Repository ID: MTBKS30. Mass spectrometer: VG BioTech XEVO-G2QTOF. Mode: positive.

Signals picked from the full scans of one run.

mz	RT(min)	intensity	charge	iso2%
135.117	4.02	8.9e2	-	-
891.356	4.03	1.4e3	-	-
838.303	4.03	5.2e2	-	-
371.146	4.03	7.8e2	-	-
654.240	4.03	4.9e2	-	-
169.979	4.03	5.2e2	-	-
891.343	4.03	9.5e2	-	-
153.128	4.03	7.2e2	-	-
158.005	4.04	5.1e2	-	-
484.132	4.04	8.2e2	-	-
779.262	4.04	1.6e3	-	-
572.271	4.05	7.1e2	1	-
654.249	4.05	4.9e2	-	-
147.045	4.05	7.5e2	-	-
371.152	4.06	5.3e2	-	-
182.190	4.06	9.4e2	-	-
781.279	4.06	6.9e2	1	-
193.124	4.06	5.8e2	-	-
177.128	4.07	5.6e2	-	-
630.202	4.07	5.7e2	-	-
781.294	4.08	5.4e2	-	-
223.134	4.08	1.0e3	-	-
130.966	4.08	5.0e2	-	-
195.139	4.08	1.2e3	-	-
314.140	4.08	1.4e3	1	-
251.139	4.09	1.1e3	-	-
128.951	4.09	5.6e2	-	-
779.245	4.09	6.1e2	-	-
897.231	4.10	7.4e2	-	-
130.051	4.10	5.0e2	-	-
898.212	4.10	1.1e3	-	-
924.300	4.10	6.9e2	1	-
465.099	4.10	9.7e2	-	-
477.191	4.11	1.2e3	-	-
452.117	4.11	9.0e2	-	-
465.114	4.11	7.5e2	-	-
251.140	4.11	1.3e3	-	-
268.090	4.11	9.0e2	-	-
698.232	4.12	1.2e3	-	-
130.050	4.12	6.2e2	-	-
